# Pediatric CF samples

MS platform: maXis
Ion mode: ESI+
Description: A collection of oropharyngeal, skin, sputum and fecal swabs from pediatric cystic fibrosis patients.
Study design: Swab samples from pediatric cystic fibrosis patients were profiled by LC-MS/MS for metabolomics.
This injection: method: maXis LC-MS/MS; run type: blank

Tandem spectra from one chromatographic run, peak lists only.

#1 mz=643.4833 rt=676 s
<pre>
87.039 [17]
115.071 [24]
117.086 [59]
118.091 [21]
157.117 [32]
175.127 [69]
186.123 [18]
224.166 [23]
233.175 [59]
273.183 [16]
313.196 [22]
331.209 [16]
337.106 [30]
371.244 [21]
389.245 [43]
407.300 [19]
426.289 [17]
445.273 [22]
447.282 [30]
467.304 [31]
496.325 [21]
505.334 [78]
563.373 [41]
619.402 [16]
621.411 [30]
640.534 [22]
641.502 [31]
643.485 [100]
</pre>

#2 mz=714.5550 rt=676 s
<pre>
111.119 [9]
133.056 [11]
177.158 [10]
227.197 [9]
228.179 [9]
231.146 [9]
279.226 [9]
283.263 [13]
307.156 [9]
307.268 [15]
309.277 [12]
323.256 [31]
325.273 [8]
335.281 [9]
383.355 [9]
409.358 [9]
429.251 [8]
443.353 [9]
517.366 [8]
564.410 [9]
605.366 [11]
643.458 [10]
647.433 [8]
710.597 [21]
711.506 [21]
711.608 [15]
712.559 [18]
714.549 [100]
</pre>

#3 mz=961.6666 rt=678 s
<pre>
117.088 [17]
157.119 [24]
175.132 [26]
186.121 [23]
215.143 [14]
233.174 [20]
235.154 [13]
244.162 [23]
273.183 [19]
291.219 [12]
302.205 [33]
331.227 [19]
389.255 [15]
447.303 [15]
505.328 [18]
621.415 [13]
679.459 [21]
737.502 [26]
795.540 [25]
853.581 [15]
911.639 [15]
957.689 [13]
958.186 [53]
958.692 [71]
959.186 [76]
959.678 [55]
960.165 [56]
961.668 [100]
</pre>

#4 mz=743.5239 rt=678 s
<pre>
99.076 [7]
115.073 [12]
117.089 [16]
133.082 [7]
157.119 [19]
175.130 [24]
176.128 [7]
177.111 [8]
186.122 [11]
233.172 [37]
273.183 [15]
291.270 [8]
309.279 [100]
310.278 [9]
389.248 [10]
397.383 [8]
438.286 [7]
441.354 [8]
447.293 [14]
496.335 [10]
505.339 [15]
563.378 [17]
621.421 [11]
679.462 [14]
738.500 [10]
739.595 [10]
740.609 [20]
741.562 [24]
</pre>

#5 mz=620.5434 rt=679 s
<pre>
85.097 [3]
97.095 [2]
107.083 [3]
109.102 [4]
125.094 [8]
133.136 [3]
168.996 [2]
195.115 [3]
210.103 [3]
227.198 [100]
228.199 [16]
229.202 [2]
255.218 [4]
269.243 [5]
305.208 [2]
307.187 [4]
307.248 [2]
309.191 [2]
313.204 [2]
319.185 [6]
327.219 [2]
365.135 [6]
367.220 [3]
439.205 [2]
483.377 [3]
506.342 [2]
618.462 [3]
618.748 [3]
</pre>

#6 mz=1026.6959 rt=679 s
<pre>
193.157 [6]
231.195 [8]
234.114 [12]
289.125 [8]
291.213 [8]
314.178 [10]
318.175 [7]
366.322 [7]
449.302 [8]
488.316 [9]
507.852 [19]
513.391 [10]
514.390 [11]
551.898 [7]
553.898 [7]
559.237 [7]
601.455 [12]
644.499 [9]
692.574 [8]
879.632 [7]
945.661 [7]
962.173 [8]
1002.423 [7]
1016.212 [7]
1023.716 [73]
1024.217 [100]
1024.713 [85]
1026.691 [95]
</pre>

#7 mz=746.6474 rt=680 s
<pre>
93.065 [3]
153.096 [3]
175.129 [3]
184.073 [3]
233.181 [3]
271.257 [3]
273.182 [3]
309.277 [100]
310.280 [24]
311.285 [3]
343.229 [3]
380.239 [4]
380.743 [3]
389.244 [4]
438.296 [4]
448.299 [3]
495.329 [3]
496.335 [6]
496.831 [3]
497.330 [3]
554.368 [3]
676.570 [3]
677.576 [3]
691.491 [3]
737.508 [3]
743.557 [5]
744.843 [12]
746.644 [7]
</pre>

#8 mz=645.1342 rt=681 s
<pre>
99.075 [16]
115.070 [20]
117.086 [60]
175.129 [90]
186.123 [26]
233.170 [87]
273.198 [15]
291.211 [32]
331.205 [24]
371.237 [19]
380.244 [17]
389.252 [63]
390.251 [25]
409.264 [17]
438.284 [25]
438.788 [17]
445.282 [19]
447.293 [100]
448.293 [26]
467.308 [24]
503.322 [23]
505.333 [79]
506.338 [21]
525.348 [16]
563.370 [59]
621.418 [61]
622.416 [20]
643.467 [21]
</pre>

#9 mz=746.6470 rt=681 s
<pre>
89.056 [5]
93.053 [3]
107.086 [3]
119.083 [3]
233.173 [4]
291.215 [2]
309.230 [3]
309.275 [100]
310.280 [35]
311.279 [5]
342.710 [3]
351.726 [4]
371.244 [3]
383.297 [3]
409.770 [4]
447.287 [3]
467.824 [3]
525.363 [4]
563.377 [6]
611.466 [4]
676.589 [7]
677.584 [4]
737.499 [4]
743.546 [3]
744.543 [4]
744.578 [4]
744.850 [11]
746.649 [5]
</pre>

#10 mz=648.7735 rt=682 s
<pre>
108.082 [3]
115.072 [5]
117.087 [8]
175.130 [7]
186.119 [6]
233.170 [6]
244.161 [5]
313.193 [5]
331.206 [6]
337.102 [100]
338.104 [11]
342.215 [3]
380.242 [5]
380.745 [3]
389.248 [10]
390.259 [4]
438.292 [3]
447.292 [10]
448.291 [3]
496.327 [4]
505.327 [11]
525.346 [3]
563.376 [7]
564.374 [3]
619.403 [3]
621.420 [7]
622.421 [5]
648.774 [15]
</pre>

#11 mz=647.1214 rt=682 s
<pre>
99.077 [10]
115.072 [9]
117.087 [22]
157.119 [23]
175.130 [26]
186.121 [17]
215.144 [20]
233.173 [28]
244.163 [14]
273.186 [12]
291.216 [20]
313.200 [11]
337.101 [100]
387.230 [9]
389.248 [31]
409.265 [15]
409.771 [12]
438.285 [14]
445.280 [12]
447.291 [39]
467.810 [10]
496.323 [11]
505.332 [33]
563.374 [36]
564.379 [10]
621.420 [25]
622.420 [10]
645.488 [9]
</pre>

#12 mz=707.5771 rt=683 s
<pre>
93.066 [2]
101.056 [2]
135.115 [2]
138.098 [2]
139.108 [2]
159.120 [2]
215.136 [3]
227.198 [86]
228.200 [12]
267.148 [2]
269.243 [4]
309.277 [7]
310.279 [12]
311.288 [10]
312.297 [3]
313.291 [2]
315.249 [3]
337.109 [3]
365.131 [76]
366.137 [20]
367.139 [6]
397.235 [2]
643.472 [3]
704.509 [3]
704.631 [2]
705.521 [4]
705.560 [5]
707.578 [100]
</pre>

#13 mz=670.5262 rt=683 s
<pre>
121.063 [7]
137.094 [6]
139.108 [9]
179.106 [6]
191.143 [6]
265.180 [6]
323.303 [5]
325.196 [7]
365.138 [13]
371.230 [6]
383.212 [9]
385.227 [13]
387.253 [7]
389.227 [12]
413.306 [7]
414.302 [7]
458.321 [6]
496.338 [6]
496.361 [5]
534.456 [7]
599.454 [11]
600.459 [15]
648.095 [9]
648.438 [7]
667.484 [12]
667.578 [6]
668.521 [6]
670.527 [100]
</pre>

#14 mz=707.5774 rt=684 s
<pre>
111.116 [2]
123.077 [1]
133.084 [4]
183.114 [1]
211.145 [1]
216.026 [2]
226.950 [2]
227.198 [34]
228.197 [3]
233.146 [1]
240.171 [2]
243.100 [2]
267.155 [2]
281.172 [1]
296.181 [1]
301.218 [2]
309.276 [5]
310.279 [3]
311.292 [8]
365.134 [73]
366.136 [21]
367.139 [4]
393.223 [1]
395.264 [2]
421.233 [2]
704.567 [1]
705.563 [3]
707.577 [100]
</pre>

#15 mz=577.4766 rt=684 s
<pre>
97.103 [4]
181.072 [4]
183.106 [4]
199.110 [4]
227.196 [100]
236.141 [5]
255.230 [4]
261.104 [15]
263.102 [4]
264.129 [3]
265.099 [4]
269.243 [6]
277.179 [5]
283.163 [4]
283.258 [6]
318.206 [4]
319.182 [5]
319.220 [11]
321.236 [9]
337.098 [12]
338.105 [5]
365.145 [5]
443.345 [4]
575.369 [8]
575.406 [8]
575.467 [28]
575.534 [6]
577.473 [35]
</pre>

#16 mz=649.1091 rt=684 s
<pre>
117.087 [4]
175.129 [4]
186.121 [4]
233.174 [3]
247.827 [4]
273.182 [3]
313.195 [3]
337.102 [100]
338.103 [13]
380.244 [8]
389.248 [5]
409.267 [5]
409.763 [4]
438.283 [9]
438.788 [3]
445.280 [3]
447.288 [11]
467.301 [4]
496.323 [3]
496.825 [3]
503.323 [3]
505.333 [11]
525.345 [3]
563.371 [4]
621.415 [10]
622.412 [3]
647.438 [3]
649.104 [7]
</pre>

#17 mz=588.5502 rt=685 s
<pre>
85.095 [4]
92.056 [5]
109.095 [8]
125.124 [6]
153.088 [4]
177.161 [4]
184.885 [5]
215.181 [4]
216.177 [4]
261.181 [5]
273.148 [4]
279.150 [4]
281.207 [5]
283.260 [100]
284.266 [13]
291.181 [5]
303.198 [8]
304.191 [9]
317.203 [4]
331.236 [4]
337.033 [3]
365.128 [5]
369.339 [4]
395.366 [6]
473.337 [4]
517.352 [4]
518.367 [6]
524.406 [4]
</pre>

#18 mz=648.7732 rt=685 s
<pre>
117.087 [7]
157.118 [7]
175.131 [7]
186.122 [6]
215.141 [7]
233.173 [4]
244.162 [4]
273.182 [6]
302.202 [4]
313.194 [6]
337.103 [100]
338.104 [11]
380.246 [6]
389.249 [13]
409.260 [4]
409.762 [3]
438.285 [10]
447.292 [11]
448.297 [5]
467.305 [7]
467.809 [4]
496.330 [5]
505.333 [10]
525.353 [3]
563.372 [9]
564.381 [5]
621.416 [11]
648.774 [25]
</pre>

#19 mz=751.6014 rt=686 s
<pre>
133.078 [7]
166.101 [6]
175.131 [7]
178.113 [9]
201.128 [6]
227.164 [6]
227.197 [32]
228.204 [12]
233.169 [9]
235.062 [7]
298.972 [7]
309.272 [7]
310.281 [15]
311.285 [14]
317.203 [6]
341.237 [5]
385.242 [7]
399.229 [6]
433.295 [5]
452.789 [9]
524.843 [5]
563.371 [7]
625.479 [8]
693.552 [7]
748.588 [6]
748.647 [7]
749.599 [8]
751.602 [100]
</pre>

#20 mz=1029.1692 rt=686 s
<pre>
129.055 [8]
216.162 [6]
293.121 [5]
295.684 [6]
345.753 [7]
420.871 [7]
467.316 [9]
497.220 [6]
513.394 [15]
559.491 [6]
560.418 [5]
608.892 [6]
609.283 [7]
747.589 [6]
961.191 [6]
966.454 [6]
1004.485 [7]
1024.201 [9]
1024.653 [7]
1024.751 [22]
1024.837 [6]
1025.199 [6]
1026.196 [36]
1026.250 [20]
1026.322 [6]
1026.698 [100]
1027.189 [35]
1029.177 [77]
</pre>

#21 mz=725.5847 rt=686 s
<pre>
121.064 [6]
179.104 [6]
187.143 [8]
207.129 [12]
227.199 [7]
229.183 [8]
233.110 [11]
235.168 [6]
262.245 [6]
284.259 [9]
286.985 [8]
328.078 [7]
337.104 [7]
347.179 [7]
385.235 [10]
395.791 [7]
411.283 [11]
411.367 [9]
413.263 [9]
453.222 [6]
471.325 [7]
664.514 [7]
705.502 [9]
706.500 [17]
708.528 [7]
723.462 [8]
723.590 [25]
725.585 [100]
</pre>

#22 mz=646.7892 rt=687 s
<pre>
117.087 [64]
157.119 [43]
175.130 [81]
186.120 [61]
215.141 [50]
233.172 [59]
244.161 [26]
273.189 [28]
291.214 [39]
302.203 [20]
313.199 [31]
331.210 [26]
337.103 [67]
371.241 [18]
380.244 [22]
389.250 [61]
409.265 [44]
438.292 [20]
447.293 [100]
448.296 [21]
467.311 [25]
467.807 [25]
503.312 [19]
505.335 [92]
506.336 [19]
563.374 [78]
621.418 [54]
622.430 [20]
</pre>

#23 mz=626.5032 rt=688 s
<pre>
99.075 [4]
115.073 [4]
122.098 [4]
125.094 [4]
139.079 [4]
149.124 [4]
151.111 [6]
167.105 [15]
177.088 [4]
195.098 [13]
197.128 [5]
233.077 [3]
259.169 [6]
277.177 [11]
279.224 [5]
307.256 [4]
309.275 [5]
317.168 [32]
318.169 [4]
325.199 [15]
337.276 [4]
341.206 [7]
343.218 [9]
623.457 [4]
623.529 [4]
624.354 [6]
624.445 [4]
626.503 [100]
</pre>

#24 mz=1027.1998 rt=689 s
<pre>
164.108 [9]
185.090 [9]
189.132 [10]
191.073 [7]
294.140 [8]
347.183 [12]
394.895 [8]
463.830 [11]
464.337 [14]
503.334 [9]
508.858 [9]
513.391 [34]
514.405 [7]
524.821 [9]
530.351 [12]
532.345 [8]
557.416 [20]
558.421 [11]
619.490 [10]
648.115 [10]
809.510 [7]
987.750 [8]
1023.259 [10]
1023.717 [60]
1024.217 [100]
1024.734 [61]
1025.216 [42]
1027.196 [70]
</pre>

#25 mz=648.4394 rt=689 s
<pre>
115.072 [5]
117.087 [16]
157.119 [6]
175.130 [12]
186.121 [15]
215.142 [9]
233.173 [10]
244.162 [5]
291.211 [6]
313.196 [4]
331.211 [4]
337.102 [100]
338.105 [12]
371.235 [5]
380.245 [7]
389.251 [20]
409.262 [11]
438.288 [12]
447.291 [28]
448.298 [7]
467.309 [5]
505.334 [16]
506.335 [6]
563.374 [16]
564.377 [7]
621.416 [16]
622.420 [7]
648.439 [43]
</pre>

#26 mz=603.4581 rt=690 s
<pre>
81.065 [7]
131.082 [9]
145.008 [8]
147.015 [7]
205.073 [8]
227.197 [7]
256.231 [7]
261.105 [7]
285.174 [8]
291.191 [12]
292.189 [8]
302.265 [7]
305.164 [7]
317.170 [26]
318.220 [7]
319.187 [100]
320.186 [8]
343.218 [7]
365.142 [52]
366.138 [19]
397.387 [8]
411.359 [8]
447.387 [7]
533.424 [7]
563.376 [7]
601.463 [12]
601.644 [7]
603.456 [24]
</pre>

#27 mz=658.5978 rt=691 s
<pre>
99.048 [1]
109.106 [2]
117.086 [1]
155.066 [2]
183.101 [2]
187.146 [2]
195.118 [2]
226.947 [2]
237.189 [2]
249.111 [1]
262.245 [1]
265.252 [2]
280.268 [2]
309.276 [100]
310.279 [28]
311.292 [15]
312.292 [3]
335.188 [1]
342.192 [1]
347.222 [2]
371.232 [1]
373.230 [2]
375.242 [5]
388.278 [1]
638.585 [2]
655.524 [2]
655.557 [2]
656.552 [2]
</pre>

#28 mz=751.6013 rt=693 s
<pre>
85.058 [10]
107.084 [7]
111.089 [7]
117.082 [11]
130.154 [7]
151.103 [9]
231.133 [8]
237.151 [11]
291.192 [8]
291.220 [11]
304.234 [7]
307.175 [8]
309.277 [8]
310.283 [24]
325.320 [7]
466.407 [9]
469.284 [16]
471.314 [14]
539.358 [7]
554.883 [9]
579.354 [8]
585.482 [9]
622.431 [8]
706.492 [7]
736.582 [7]
739.469 [7]
749.600 [21]
751.607 [100]
</pre>

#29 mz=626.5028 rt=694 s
<pre>
110.075 [10]
125.094 [14]
153.093 [16]
165.094 [8]
167.107 [24]
177.089 [10]
183.098 [15]
195.094 [8]
217.157 [8]
227.194 [9]
277.177 [15]
283.167 [20]
284.165 [8]
309.193 [9]
315.153 [12]
317.173 [47]
341.208 [8]
341.256 [14]
342.207 [8]
343.216 [29]
345.204 [19]
365.130 [10]
437.775 [8]
557.429 [8]
558.499 [13]
623.492 [13]
624.525 [13]
626.507 [100]
</pre>

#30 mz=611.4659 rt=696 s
<pre>
109.063 [10]
133.070 [9]
133.094 [7]
137.094 [9]
160.120 [10]
174.937 [10]
209.075 [8]
211.165 [7]
243.132 [9]
299.164 [13]
300.149 [8]
300.279 [9]
307.267 [8]
309.276 [100]
310.275 [15]
313.268 [7]
315.162 [8]
327.195 [19]
337.089 [15]
338.106 [9]
361.001 [7]
365.132 [19]
411.407 [7]
435.227 [9]
543.425 [6]
609.477 [10]
609.502 [12]
611.464 [20]
</pre>

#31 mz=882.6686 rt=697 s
<pre>
90.974 [8]
101.055 [9]
168.075 [7]
207.094 [8]
226.953 [16]
241.207 [8]
263.160 [11]
269.219 [10]
279.086 [8]
309.292 [8]
313.190 [7]
339.110 [8]
467.322 [12]
467.795 [8]
489.381 [9]
511.364 [8]
544.385 [7]
567.467 [8]
578.498 [8]
612.415 [11]
724.634 [7]
738.587 [8]
827.644 [11]
878.439 [7]
879.664 [13]
880.679 [24]
880.759 [8]
882.663 [100]
</pre>

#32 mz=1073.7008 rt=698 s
<pre>
117.085 [5]
249.104 [5]
249.126 [4]
255.159 [4]
317.157 [4]
333.693 [6]
365.136 [8]
514.395 [8]
515.396 [8]
557.428 [17]
558.428 [8]
683.468 [4]
773.507 [5]
841.664 [4]
992.218 [5]
1068.744 [9]
1069.252 [17]
1069.780 [5]
1070.235 [51]
1070.622 [5]
1070.721 [100]
1071.229 [49]
1071.355 [7]
1071.628 [6]
1071.727 [39]
1071.875 [4]
1072.183 [5]
1073.708 [63]
</pre>

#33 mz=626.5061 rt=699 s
<pre>
83.081 [9]
98.102 [8]
125.065 [8]
133.098 [12]
137.097 [7]
152.110 [8]
153.045 [7]
153.087 [14]
167.100 [10]
183.101 [26]
195.102 [20]
209.107 [7]
213.112 [8]
216.923 [7]
217.150 [8]
259.195 [7]
282.034 [9]
283.166 [32]
317.170 [100]
327.191 [14]
343.221 [17]
371.251 [8]
459.375 [8]
488.412 [7]
623.516 [23]
624.448 [8]
624.537 [17]
626.504 [58]
</pre>

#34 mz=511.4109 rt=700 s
<pre>
109.062 [8]
121.098 [8]
134.980 [12]
152.112 [9]
152.962 [8]
227.138 [100]
228.141 [32]
284.255 [8]
287.172 [8]
307.255 [6]
321.209 [6]
365.131 [6]
511.411 [37]
</pre>

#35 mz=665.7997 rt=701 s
<pre>
115.075 [3]
117.086 [4]
157.098 [3]
157.118 [3]
175.128 [5]
186.124 [3]
215.146 [3]
227.197 [4]
233.172 [7]
234.172 [3]
291.215 [5]
302.215 [2]
325.197 [3]
331.211 [3]
365.139 [4]
366.133 [4]
385.242 [2]
389.248 [7]
447.294 [5]
448.299 [5]
496.330 [3]
503.317 [5]
505.331 [6]
563.374 [7]
619.403 [3]
621.416 [8]
663.488 [4]
663.554 [100]
</pre>

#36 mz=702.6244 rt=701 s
<pre>
95.080 [2]
127.143 [2]
135.098 [2]
175.126 [2]
179.143 [2]
226.950 [2]
227.161 [2]
309.276 [100]
310.281 [22]
311.286 [7]
312.291 [2]
361.227 [2]
361.352 [2]
365.132 [10]
387.243 [2]
388.251 [2]
401.236 [2]
409.763 [2]
419.222 [2]
421.303 [2]
421.356 [2]
579.336 [3]
645.378 [2]
646.371 [2]
648.779 [3]
699.538 [4]
700.546 [3]
702.621 [2]
</pre>

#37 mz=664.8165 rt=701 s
<pre>
115.070 [27]
117.084 [27]
157.119 [35]
175.129 [66]
185.114 [31]
186.121 [42]
197.111 [27]
206.136 [42]
227.202 [20]
233.173 [100]
273.180 [39]
291.214 [53]
311.297 [21]
325.198 [21]
331.209 [23]
365.133 [57]
389.250 [30]
390.251 [23]
409.266 [27]
425.306 [22]
438.282 [20]
447.288 [64]
448.293 [24]
505.330 [56]
506.337 [18]
561.357 [38]
563.380 [52]
621.412 [47]
</pre>

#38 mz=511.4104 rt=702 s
<pre>
80.049 [5]
105.066 [6]
111.077 [3]
121.099 [2]
124.939 [2]
133.080 [3]
147.117 [3]
149.115 [4]
176.003 [3]
185.132 [3]
193.163 [4]
198.100 [3]
200.247 [2]
206.087 [2]
227.137 [100]
227.173 [2]
228.139 [17]
251.237 [2]
294.279 [3]
307.235 [2]
307.264 [3]
382.327 [2]
427.198 [2]
484.417 [2]
511.412 [31]
</pre>

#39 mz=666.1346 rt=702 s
<pre>
99.077 [3]
117.086 [14]
157.116 [5]
175.131 [11]
186.121 [5]
227.200 [3]
233.171 [18]
244.166 [4]
291.211 [6]
325.194 [6]
365.133 [5]
366.136 [3]
380.246 [5]
387.231 [5]
389.252 [9]
447.291 [14]
448.292 [4]
467.310 [5]
496.826 [4]
503.319 [6]
505.335 [7]
561.356 [3]
563.374 [9]
564.378 [3]
621.412 [12]
622.418 [7]
663.553 [100]
664.557 [38]
</pre>

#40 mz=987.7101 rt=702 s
<pre>
99.076 [18]
101.087 [23]
115.069 [26]
117.085 [16]
157.119 [14]
159.134 [16]
175.130 [46]
215.146 [23]
233.170 [51]
270.704 [19]
273.185 [40]
291.215 [25]
299.723 [14]
302.208 [16]
331.223 [16]
407.296 [22]
447.293 [15]
483.358 [15]
505.335 [18]
679.457 [16]
737.515 [13]
795.547 [17]
983.732 [21]
984.714 [32]
985.234 [40]
985.688 [17]
985.729 [28]
987.704 [100]
</pre>

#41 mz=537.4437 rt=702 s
<pre>
95.094 [5]
112.074 [3]
185.133 [4]
219.106 [3]
227.139 [11]
227.197 [3]
228.145 [4]
228.197 [3]
262.246 [9]
281.290 [3]
282.263 [5]
299.322 [4]
333.275 [3]
337.102 [4]
338.095 [3]
423.397 [2]
518.223 [2]
537.450 [100]
</pre>

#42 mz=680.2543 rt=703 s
<pre>
177.112 [1]
207.132 [1]
243.099 [2]
262.257 [3]
267.156 [1]
280.261 [2]
283.261 [15]
284.266 [6]
298.271 [1]
311.290 [1]
327.222 [2]
337.103 [37]
338.106 [10]
339.104 [1]
365.133 [100]
366.137 [17]
367.141 [4]
379.242 [1]
393.274 [1]
393.292 [2]
394.278 [2]
396.250 [2]
397.269 [3]
646.605 [1]
664.627 [2]
665.614 [2]
677.556 [3]
678.568 [1]
</pre>

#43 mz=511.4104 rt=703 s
<pre>
91.047 [2]
109.058 [3]
169.096 [4]
203.175 [3]
227.138 [100]
228.142 [15]
229.146 [5]
257.262 [2]
271.258 [2]
323.196 [2]
365.141 [3]
366.132 [3]
444.344 [2]
495.307 [2]
509.784 [2]
511.410 [42]
</pre>

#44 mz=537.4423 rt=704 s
<pre>
107.094 [3]
113.096 [4]
137.173 [2]
149.127 [2]
159.107 [2]
227.133 [14]
228.143 [2]
228.206 [1]
229.203 [2]
237.172 [2]
262.246 [3]
263.252 [4]
280.264 [3]
283.279 [3]
326.198 [3]
337.118 [2]
352.085 [2]
473.319 [2]
481.278 [2]
487.351 [2]
535.453 [2]
537.446 [100]
</pre>

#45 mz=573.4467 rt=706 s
<pre>
95.083 [6]
133.089 [7]
158.105 [5]
159.111 [6]
173.088 [5]
185.051 [5]
227.198 [100]
227.235 [5]
228.199 [5]
233.111 [28]
234.068 [4]
261.111 [7]
261.139 [7]
262.111 [5]
264.164 [4]
284.252 [6]
291.193 [11]
299.121 [5]
315.266 [6]
331.207 [6]
337.102 [20]
338.094 [4]
365.133 [5]
365.190 [4]
366.125 [6]
373.307 [6]
557.427 [4]
573.447 [13]
</pre>

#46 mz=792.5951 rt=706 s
<pre>
117.087 [2]
126.098 [2]
127.111 [1]
135.111 [3]
157.118 [2]
184.074 [2]
215.181 [2]
269.251 [2]
299.058 [1]
309.278 [4]
313.211 [2]
319.179 [2]
339.208 [2]
339.341 [2]
349.257 [3]
397.336 [2]
433.268 [2]
481.363 [2]
482.314 [2]
491.367 [2]
513.343 [2]
600.539 [2]
621.478 [2]
667.781 [2]
719.450 [2]
790.566 [6]
790.676 [2]
792.596 [100]
</pre>

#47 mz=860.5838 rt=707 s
<pre>
95.042 [5]
107.079 [6]
140.114 [8]
175.131 [4]
179.105 [4]
229.190 [4]
237.146 [4]
245.105 [4]
295.224 [4]
311.289 [4]
363.288 [4]
380.745 [5]
400.957 [6]
425.375 [4]
426.363 [5]
467.807 [4]
468.809 [4]
543.387 [4]
545.428 [5]
557.430 [5]
662.609 [8]
737.496 [4]
781.032 [4]
792.598 [100]
793.596 [45]
794.602 [15]
815.583 [4]
858.659 [5]
</pre>

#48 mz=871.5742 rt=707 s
<pre>
119.079 [8]
175.143 [14]
187.147 [8]
188.152 [8]
213.163 [11]
226.950 [9]
235.130 [7]
239.085 [7]
255.228 [21]
256.237 [8]
263.231 [10]
323.104 [8]
337.103 [11]
353.214 [8]
533.272 [7]
559.346 [7]
563.412 [7]
584.439 [8]
592.265 [22]
593.274 [100]
594.274 [58]
693.649 [10]
734.591 [7]
867.687 [7]
868.698 [23]
869.612 [9]
869.692 [11]
871.576 [69]
</pre>

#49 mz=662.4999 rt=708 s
<pre>
99.075 [20]
115.071 [20]
117.086 [51]
157.118 [43]
175.130 [100]
186.121 [40]
215.158 [18]
233.172 [62]
244.164 [35]
291.216 [40]
302.203 [16]
309.281 [46]
310.281 [43]
311.291 [30]
313.195 [16]
331.208 [15]
380.247 [16]
389.250 [39]
409.263 [19]
425.313 [15]
438.289 [16]
447.294 [45]
448.302 [14]
505.334 [72]
506.331 [16]
563.372 [39]
564.382 [27]
621.421 [46]
</pre>

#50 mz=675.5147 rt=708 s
<pre>
133.094 [3]
175.133 [5]
179.179 [3]
193.080 [3]
227.195 [3]
233.172 [3]
239.144 [7]
249.132 [3]
264.147 [3]
282.146 [3]
283.260 [64]
284.270 [10]
307.255 [5]
309.275 [5]
326.283 [3]
337.105 [42]
361.233 [3]
365.135 [100]
366.140 [3]
391.240 [3]
393.278 [5]
394.266 [3]
417.267 [5]
563.389 [3]
563.416 [3]
564.377 [2]
673.509 [8]
675.519 [35]
</pre>

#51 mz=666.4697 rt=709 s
<pre>
99.078 [10]
115.072 [16]
117.086 [26]
157.119 [20]
175.131 [30]
186.121 [20]
215.146 [11]
233.173 [37]
244.163 [15]
291.215 [17]
331.214 [12]
365.133 [15]
380.247 [9]
389.248 [26]
409.264 [10]
438.284 [14]
438.791 [7]
447.292 [36]
448.299 [8]
467.305 [14]
496.330 [8]
505.333 [22]
506.336 [9]
563.376 [30]
621.417 [30]
622.419 [10]
663.552 [100]
664.555 [63]
</pre>
